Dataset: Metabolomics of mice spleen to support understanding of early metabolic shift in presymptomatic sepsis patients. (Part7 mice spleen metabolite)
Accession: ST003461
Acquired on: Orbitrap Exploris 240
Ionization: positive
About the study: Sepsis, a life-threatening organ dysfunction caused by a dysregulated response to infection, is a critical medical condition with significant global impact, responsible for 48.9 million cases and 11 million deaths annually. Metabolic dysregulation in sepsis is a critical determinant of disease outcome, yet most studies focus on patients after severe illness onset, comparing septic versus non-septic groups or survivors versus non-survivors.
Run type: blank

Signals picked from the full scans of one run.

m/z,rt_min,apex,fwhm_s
465.807,1.55,3.9e4,8
487.838,1.55,3.8e4,4
478.840,1.55,3.7e4,9
389.808,1.55,3.7e4,10
308.887,1.55,3.6e4,5
170.081,1.55,3.5e4,138
158.977,1.55,3.4e4,5
271.897,1.55,3.1e4,11
426.798,1.55,3.0e4,9
483.817,1.55,2.9e4,4
280.890,1.55,2.8e4,41
274.858,1.55,2.7e4,12
479.852,1.55,2.6e4,15
144.013,1.55,2.6e4,20
92.996,1.55,2.5e4,205
461.812,1.55,2.5e4,4
425.814,1.55,2.4e4,9
138.055,1.55,2.4e4,63
275.889,1.55,2.2e4,26
495.796,1.55,2.0e4,7
178.956,1.55,2.0e4,24
184.074,1.55,2.0e4,13
293.899,1.55,1.8e4,24
172.992,1.56,2.0e5,31
154.982,1.56,5.0e4,25
144.997,1.56,4.2e4,23
276.873,1.56,2.9e4,30
75.055,1.58,1.7e4,43
103.050,1.59,5.4e4,12
169.097,1.59,2.7e4,10
145.954,1.77,3.3e4,179
401.802,1.78,2.4e4,37
129.055,1.81,1.8e4,83
129.139,1.82,2.0e4,142
159.113,1.84,4.4e4,328
161.096,1.84,2.3e4,244
431.818,1.86,1.2e5,34
137.046,1.86,4.0e4,51
429.823,1.86,3.3e4,18
184.073,1.86,2.1e4,7
277.881,1.86,1.9e4,33
149.961,1.87,4.8e4,36
254.139,1.87,4.3e4,12
294.908,1.87,4.0e4,197
322.916,1.87,3.6e4,51
265.112,1.87,3.2e4,4
295.892,1.88,5.2e4,49
173.961,1.88,5.2e4,44
163.977,1.88,4.2e4,18
97.040,1.88,2.9e4,57
430.823,1.88,1.8e4,45
81.053,1.89,7.6e4,18
114.066,1.89,7.0e4,67
224.140,1.89,5.6e4,9
88.968,1.89,3.5e4,27
279.159,1.89,1.8e4,116
124.059,1.89,1.7e4,115
431.778,1.89,1.7e4,156
167.091,1.90,3.3e5,20
75.044,1.90,4.2e4,20
102.972,1.90,3.0e4,17
130.965,1.90,1.8e4,18
84.044,1.92,2.4e5,111
159.013,1.92,1.1e5,42
225.126,1.92,4.0e4,10
258.901,1.92,2.8e4,55
93.055,1.92,2.6e4,21
165.055,1.92,2.2e4,7
178.123,1.92,2.1e4,9
116.107,1.92,1.8e4,171
227.201,1.92,1.8e4,79
192.972,1.93,3.1e4,45
184.118,1.93,2.4e4,17
77.965,1.93,2.2e4,45
130.963,1.93,2.0e4,31
119.070,1.94,3.2e4,16
168.095,1.94,2.1e4,19
190.988,1.94,1.9e4,104
167.082,1.94,1.9e4,111
149.081,1.95,3.1e4,19
189.073,1.97,1.6e5,16
146.118,1.97,1.4e5,17
132.958,1.98,3.1e5,45
103.979,2.00,2.4e4,42
131.961,2.00,2.2e4,37
150.969,2.02,1.8e5,62
104.963,2.03,8.1e4,59
271.871,2.08,2.3e4,155
141.959,2.23,1.1e5,7
159.969,2.23,5.4e4,6
113.964,2.24,3.5e4,8
185.185,2.26,4.5e4,5
264.891,2.37,1.9e4,125
138.981,2.42,2.3e4,198
152.107,2.44,3.5e4,41
88.968,2.44,1.7e4,23
204.089,2.45,2.4e4,244
253.860,2.45,1.8e4,154
204.226,2.47,1.9e4,153
176.000,2.50,2.4e4,138
133.974,2.52,3.3e4,128
99.964,2.52,2.4e4,121
192.159,2.52,1.9e4,4
74.096,2.60,2.3e5,117
118.962,2.62,2.4e4,198
137.970,2.69,8.5e4,244
114.066,2.82,5.9e4,25
306.895,2.82,2.5e4,125
87.968,2.83,5.4e4,174
192.159,2.93,2.8e4,4
139.965,3.01,3.5e4,228
107.974,3.03,5.3e4,122
264.873,3.04,3.4e5,310
263.889,3.04,2.9e5,307
318.792,3.04,7.5e4,156
265.889,3.04,5.3e4,244
262.877,3.04,5.1e4,156
281.899,3.09,1.1e5,232
262.892,3.11,1.9e4,168
266.912,3.16,2.3e4,148
462.727,3.21,1.9e4,146
131.975,3.30,2.1e4,187
159.946,3.40,3.5e4,115
349.811,3.41,2.1e4,130
437.814,3.41,1.9e4,91
152.057,3.53,3.7e4,6
467.746,3.56,2.6e4,154
481.725,3.60,4.2e4,156
464.722,3.63,6.5e4,147
275.889,3.64,1.8e4,132
178.956,3.69,1.9e4,115
283.900,3.76,2.9e4,202
84.044,3.78,1.9e5,12
235.894,3.81,2.7e4,107
93.980,3.81,2.3e4,180
420.788,3.84,2.2e4,100
152.972,3.84,1.8e4,121
263.876,3.84,1.8e4,195
136.953,3.85,8.1e4,125
261.894,3.85,4.0e4,158
181.951,3.85,3.9e4,114
180.967,3.85,3.3e4,123
134.985,3.88,1.9e4,173
282.883,3.95,1.4e5,309
266.873,3.95,3.1e4,197
582.658,3.95,2.4e4,148
119.959,3.97,1.3e5,22
314.314,3.99,3.9e4,221
360.025,4.01,6.9e4,5
359.041,4.01,6.6e4,6
164.147,4.01,5.5e4,5
487.944,4.01,4.7e4,6
221.113,4.01,3.4e4,7
483.171,4.01,3.1e4,4
458.942,4.01,2.8e4,5
283.093,4.01,2.6e4,5
273.108,4.01,2.2e4,4
342.015,4.01,2.0e4,4
578.323,4.01,1.9e4,3
405.022,4.01,1.9e4,5
604.873,4.01,1.8e4,5
361.041,4.01,1.8e4,5
242.089,4.03,4.0e5,5
73.969,4.03,3.1e5,18
119.959,4.03,1.3e5,10
134.961,4.03,9.5e4,114
477.391,4.03,7.1e4,3
382.239,4.03,6.5e4,4
241.083,4.03,6.0e4,6
287.087,4.03,5.8e4,5
337.241,4.03,5.2e4,4
383.247,4.03,4.6e4,4
143.162,4.03,4.2e4,5
259.092,4.03,3.0e4,5
240.094,4.03,2.6e4,5
264.071,4.03,2.2e4,5
308.249,4.03,2.1e4,3
260.100,4.03,2.1e4,4
140.152,4.06,1.6e5,6
94.147,4.06,9.3e4,5
139.146,4.07,2.7e4,5
217.884,4.10,2.4e4,131
346.009,4.11,2.3e4,89
252.144,4.14,9.4e4,25
97.966,4.14,2.9e4,21
79.956,4.15,1.1e5,42
96.982,4.16,5.4e4,42
460.830,4.16,3.6e4,16
521.721,4.16,2.4e4,16
163.940,4.17,1.0e5,118
94.065,4.17,5.1e4,7
480.836,4.17,4.7e4,16
463.808,4.17,4.0e4,12
309.870,4.17,2.5e4,11
461.830,4.17,2.3e4,14
214.107,4.17,1.9e4,20
162.956,4.19,2.5e5,121
462.825,4.19,1.3e5,17
90.971,4.19,1.2e5,42
470.812,4.19,9.3e4,20
